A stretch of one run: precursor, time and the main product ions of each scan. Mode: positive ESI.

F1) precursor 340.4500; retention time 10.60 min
(321.313, 999); (304.302, 533); (263.157, 519); (208.884, 546); (205.059, 493); (204.956, 679); (184.884, 573); (175.111, 639); (149.072, 613); (135.123, 799)

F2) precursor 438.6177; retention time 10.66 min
(436.489, 615); (436.169, 564); (371.157, 999); (367.824, 551); (336.924, 538); (286.303, 448); (279.888, 666); (232.129, 551); (187.143, 461); (184.887, 461)

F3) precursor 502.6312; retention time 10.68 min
(500.520, 241); (499.345, 355); (497.904, 193); (477.840, 179); (466.855, 220); (388.850, 234); (320.859, 999); (250.270, 186); (226.952, 410); (184.884, 313)

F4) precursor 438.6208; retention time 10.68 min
(436.198, 438); (435.271, 393); (430.655, 415); (371.161, 999); (345.888, 494); (301.127, 449); (286.300, 415); (232.891, 449); (97.104, 505)

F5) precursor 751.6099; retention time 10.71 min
(749.532, 156); (712.387, 224); (711.380, 723); (710.382, 458); (709.378, 999); (582.781, 119); (362.927, 178); (293.142, 111); (226.947, 239); (170.980, 111)

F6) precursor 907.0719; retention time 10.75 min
(904.552, 110); (770.852, 155); (702.873, 167); (634.876, 223); (566.894, 162); (498.900, 99); (430.914, 356); (362.927, 164); (226.951, 999); (158.963, 126)

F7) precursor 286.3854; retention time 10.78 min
(284.294, 999); (276.016, 220); (273.055, 211); (244.146, 225); (244.072, 198); (243.882, 198); (222.866, 225); (155.105, 233); (155.076, 185); (145.122, 185)

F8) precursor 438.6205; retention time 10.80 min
(401.029, 543); (373.168, 491); (371.226, 810); (371.160, 999); (353.874, 482); (322.874, 474); (321.860, 749); (294.945, 457); (226.950, 663); (184.893, 448)

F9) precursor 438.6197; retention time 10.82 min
(434.952, 223); (393.319, 262); (372.165, 306); (371.162, 999); (347.934, 223); (294.879, 238); (234.997, 218); (214.260, 301); (200.232, 213); (184.888, 228)

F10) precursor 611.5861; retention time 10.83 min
(609.337, 646); (608.870, 683); (608.662, 999); (577.385, 548); (441.781, 597); (362.922, 597); (321.747, 695); (320.858, 841); (226.948, 841); (179.129, 573)

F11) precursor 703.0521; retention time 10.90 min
(701.482, 117); (566.879, 200); (498.899, 163); (431.923, 108); (430.916, 637); (388.862, 101); (362.926, 285); (294.938, 101); (226.950, 999); (158.962, 210)

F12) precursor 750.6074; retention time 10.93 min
(718.474, 106); (713.378, 161); (712.389, 262); (711.383, 889); (710.386, 298); (709.382, 999); (693.350, 146); (251.123, 123); (226.947, 611); (158.963, 123)

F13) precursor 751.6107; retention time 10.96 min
(749.510, 141); (713.361, 119); (712.382, 309); (711.382, 561); (710.386, 380); (709.381, 999); (548.886, 97); (430.949, 129); (430.915, 102); (226.950, 307)

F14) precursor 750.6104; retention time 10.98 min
(712.388, 327); (711.378, 507); (710.386, 523); (709.380, 999); (521.236, 101); (498.319, 113); (430.924, 93); (426.290, 107); (415.779, 95); (226.948, 155)

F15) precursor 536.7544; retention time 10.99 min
(533.842, 746); (495.302, 652); (494.563, 612); (494.521, 652); (438.526, 666); (388.266, 999); (336.796, 732); (271.979, 679); (254.287, 612); (200.954, 666)

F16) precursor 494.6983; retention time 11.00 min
(492.550, 229); (455.306, 213); (452.480, 232); (362.926, 238); (294.937, 174); (275.737, 184); (270.314, 184); (226.950, 999); (184.887, 193); (158.966, 419)

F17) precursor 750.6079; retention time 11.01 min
(713.416, 139); (712.384, 210); (711.378, 559); (710.381, 718); (709.380, 999); (532.868, 126); (431.925, 120); (430.907, 129); (335.265, 120); (226.950, 422)

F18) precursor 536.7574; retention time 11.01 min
(534.108, 567); (533.348, 639); (480.983, 540); (391.282, 504); (389.268, 999); (388.267, 486); (336.929, 630); (285.300, 558); (284.335, 639); (226.947, 639)

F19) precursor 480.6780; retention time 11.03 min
(465.301, 484); (442.075, 494); (441.285, 799); (426.343, 557); (276.934, 452); (256.296, 999); (256.262, 452); (245.116, 442); (182.050, 484); (141.080, 715)

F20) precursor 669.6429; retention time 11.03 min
(666.445, 295); (640.447, 256); (539.397, 228); (430.908, 543); (362.921, 873); (311.295, 653); (284.264, 201); (283.261, 724); (226.950, 999); (158.966, 456)

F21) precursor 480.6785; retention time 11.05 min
(441.291, 999); (411.113, 534); (371.167, 708); (258.280, 464); (256.258, 836); (242.915, 441); (228.269, 720); (228.228, 476); (171.040, 650); (158.962, 534)

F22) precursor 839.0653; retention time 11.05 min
(837.551, 114); (770.841, 142); (702.859, 298); (634.867, 230); (567.884, 113); (566.896, 257); (430.910, 146); (362.924, 124); (226.949, 999); (158.966, 281)

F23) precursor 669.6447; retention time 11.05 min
(667.118, 282); (666.746, 185); (498.903, 213); (430.912, 419); (362.926, 203); (312.293, 177); (311.291, 242); (283.261, 182); (226.947, 999); (158.961, 216)

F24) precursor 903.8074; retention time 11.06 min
(770.842, 221); (702.858, 126); (634.876, 282); (538.254, 168); (537.243, 124); (430.913, 221); (362.920, 218); (294.936, 119); (226.949, 999); (158.963, 410)

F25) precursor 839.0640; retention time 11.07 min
(837.556, 149); (770.851, 277); (702.864, 399); (634.871, 277); (566.888, 870); (498.900, 150); (430.912, 466); (362.924, 322); (226.950, 999); (158.961, 126)

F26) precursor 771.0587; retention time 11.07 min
(634.872, 406); (566.888, 245); (498.898, 309); (463.890, 94); (430.913, 559); (362.922, 300); (294.944, 156); (226.949, 999); (158.990, 126); (158.962, 292)

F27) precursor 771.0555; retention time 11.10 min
(702.874, 221); (634.877, 315); (566.887, 482); (498.900, 687); (431.913, 121); (430.913, 545); (362.926, 678); (294.939, 95); (226.950, 999); (158.962, 252)

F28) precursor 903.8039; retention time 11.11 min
(838.853, 199); (770.842, 295); (702.859, 279); (634.873, 268); (625.268, 201); (566.880, 210); (498.905, 165); (452.482, 230); (362.925, 434); (226.950, 999)

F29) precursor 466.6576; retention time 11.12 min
(421.351, 335); (399.198, 367); (362.958, 270); (330.992, 281); (329.166, 297); (289.280, 264); (228.949, 259); (226.949, 999); (214.252, 259); (135.127, 302)

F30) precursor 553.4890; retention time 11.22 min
(551.631, 84); (551.345, 86); (550.698, 119); (550.628, 158); (499.284, 126); (498.282, 534); (497.278, 999); (442.218, 111); (441.219, 225); (226.950, 97)

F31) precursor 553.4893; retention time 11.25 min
(551.628, 41); (551.395, 41); (550.630, 101); (499.286, 57); (498.280, 298); (497.279, 999); (441.216, 79); (352.893, 27); (226.950, 23); (216.917, 35)

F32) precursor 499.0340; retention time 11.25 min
(496.568, 183); (496.343, 72); (430.913, 101); (362.927, 122); (339.249, 60); (294.935, 80); (227.954, 84); (226.978, 75); (226.950, 999); (158.963, 175)

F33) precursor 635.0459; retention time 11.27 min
(633.416, 213); (499.894, 64); (498.900, 163); (431.912, 67); (430.913, 999); (362.924, 757); (294.939, 98); (227.950, 89); (226.949, 818); (158.963, 204)

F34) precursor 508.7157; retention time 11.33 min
(506.520, 406); (470.327, 399); (469.326, 924); (444.308, 412); (439.158, 368); (375.903, 350); (371.162, 656); (337.286, 350); (335.068, 331); (226.950, 999)

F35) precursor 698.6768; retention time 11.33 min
(634.877, 163); (566.889, 293); (498.896, 183); (476.333, 92); (430.915, 618); (362.927, 161); (235.129, 159); (226.951, 999); (158.962, 166); (119.084, 120)

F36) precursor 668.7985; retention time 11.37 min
(665.507, 393); (634.875, 198); (498.903, 238); (430.913, 918); (362.924, 717); (312.296, 217); (311.294, 616); (283.262, 337); (226.950, 999); (158.963, 201)

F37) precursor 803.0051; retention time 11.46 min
(799.500, 93); (770.854, 141); (702.851, 104); (566.890, 110); (551.929, 97); (498.902, 288); (430.913, 353); (362.925, 324); (226.950, 999); (158.963, 166)

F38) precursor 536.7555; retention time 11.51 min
(534.345, 472); (533.329, 509); (492.545, 999); (453.816, 638); (399.189, 536); (334.128, 509); (307.145, 509); (265.963, 490); (171.001, 490); (158.970, 472)

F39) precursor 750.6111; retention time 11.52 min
(748.522, 139); (712.382, 178); (711.376, 710); (711.079, 136); (710.380, 390); (709.378, 999); (522.607, 129); (362.926, 127); (226.949, 516); (158.962, 172)

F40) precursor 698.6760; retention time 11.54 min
(634.980, 211); (566.986, 543); (533.438, 121); (498.979, 222); (430.983, 786); (362.981, 276); (311.355, 159); (272.241, 148); (226.989, 999); (158.992, 377)

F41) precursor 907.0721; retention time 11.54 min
(838.980, 252); (770.988, 277); (702.989, 439); (634.977, 243); (566.984, 239); (498.979, 191); (430.986, 180); (362.988, 441); (294.985, 203); (226.988, 999)

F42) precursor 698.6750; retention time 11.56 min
(696.750, 124); (635.081, 194); (611.627, 112); (567.085, 534); (499.074, 216); (431.061, 565); (363.052, 230); (311.668, 102); (249.197, 118); (227.026, 999)

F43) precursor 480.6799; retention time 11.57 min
(445.931, 999); (445.380, 754); (441.445, 923); (434.406, 735); (413.420, 886); (407.382, 735); (295.039, 735); (215.163, 773); (202.200, 886); (159.013, 810)

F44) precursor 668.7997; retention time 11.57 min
(567.078, 284); (499.072, 190); (431.058, 663); (364.045, 146); (363.048, 999); (349.356, 135); (295.042, 148); (269.048, 133); (227.026, 895); (159.018, 346)

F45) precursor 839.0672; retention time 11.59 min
(771.112, 313); (703.097, 769); (635.091, 302); (567.078, 380); (499.069, 217); (431.055, 306); (363.047, 515); (228.038, 248); (227.027, 999); (159.015, 419)

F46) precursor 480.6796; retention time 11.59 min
(478.950, 915); (455.165, 677); (445.422, 745); (443.265, 728); (441.444, 813); (413.407, 965); (413.337, 762); (348.682, 711); (264.944, 864); (201.188, 999)

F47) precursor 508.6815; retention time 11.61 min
(506.698, 999); (470.507, 383); (469.483, 422); (439.297, 914); (371.284, 953); (307.003, 532); (304.989, 461); (227.027, 902); (210.191, 357); (159.014, 532)

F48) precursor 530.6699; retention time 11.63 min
(528.724, 106); (527.568, 74); (496.458, 66); (431.061, 179); (363.043, 159); (362.002, 70); (326.141, 84); (295.048, 103); (227.026, 999); (159.021, 191)

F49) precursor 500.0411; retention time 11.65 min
(497.746, 155); (496.992, 92); (496.735, 88); (363.050, 403); (295.038, 92); (245.289, 60); (227.027, 999); (184.950, 135); (159.058, 88); (159.017, 123)

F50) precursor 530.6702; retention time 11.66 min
(528.732, 144); (528.691, 191); (445.914, 148); (431.053, 130); (394.020, 139); (363.045, 193); (350.995, 130); (228.030, 238); (227.026, 999); (159.014, 188)

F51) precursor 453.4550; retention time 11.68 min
(443.764, 142); (366.335, 114); (336.975, 94); (320.975, 96); (295.197, 114); (274.320, 100); (245.226, 92); (227.023, 148); (187.099, 999); (186.102, 106)

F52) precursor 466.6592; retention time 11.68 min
(464.668, 488); (463.929, 343); (431.056, 282); (400.374, 366); (391.369, 282); (351.330, 320); (227.257, 313); (227.025, 999); (159.025, 358); (90.999, 358)

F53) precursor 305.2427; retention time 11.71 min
(303.253, 985); (300.961, 605); (278.822, 619); (247.211, 647); (238.052, 520); (235.207, 999)

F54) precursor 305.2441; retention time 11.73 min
(276.256, 708); (267.184, 818); (263.317, 999); (262.320, 708); (248.262, 799); (236.207, 818); (235.200, 890); (205.193, 708); (203.169, 854); (193.159, 890)

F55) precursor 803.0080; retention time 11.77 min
(702.979, 107); (662.519, 94); (566.982, 183); (498.980, 292); (430.985, 215); (362.985, 201); (237.123, 105); (226.989, 999); (197.091, 94); (158.989, 94)

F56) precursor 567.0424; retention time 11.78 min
(564.599, 54); (525.415, 74); (431.909, 70); (430.913, 585); (379.279, 62); (362.926, 893); (294.938, 436); (284.295, 62); (226.949, 999); (158.962, 178)

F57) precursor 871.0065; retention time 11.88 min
(702.861, 135); (634.863, 123); (566.886, 242); (498.900, 125); (430.909, 381); (362.928, 192); (242.924, 115); (226.949, 999); (192.125, 121); (158.964, 147)

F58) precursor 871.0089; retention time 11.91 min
(868.717, 116); (867.550, 140); (838.835, 161); (702.857, 274); (568.890, 103); (566.881, 369); (498.899, 136); (430.916, 195); (362.924, 367); (226.948, 999)

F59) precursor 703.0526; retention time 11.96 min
(701.462, 70); (634.883, 80); (566.887, 148); (498.898, 230); (430.914, 999); (362.924, 268); (300.190, 71); (227.953, 78); (226.950, 834); (158.963, 347)

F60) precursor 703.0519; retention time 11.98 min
(701.380, 65); (566.889, 151); (498.900, 170); (431.910, 121); (430.913, 999); (362.926, 401); (294.939, 70); (227.955, 45); (226.950, 534); (158.963, 241)

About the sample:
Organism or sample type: Cyanobacteria
MS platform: maXis
Preparation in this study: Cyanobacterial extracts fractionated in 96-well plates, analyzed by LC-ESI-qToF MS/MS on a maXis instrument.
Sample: method: LC-ESI-qToF MS/MS, maXis
Data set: Cyanobacteria
MassIVE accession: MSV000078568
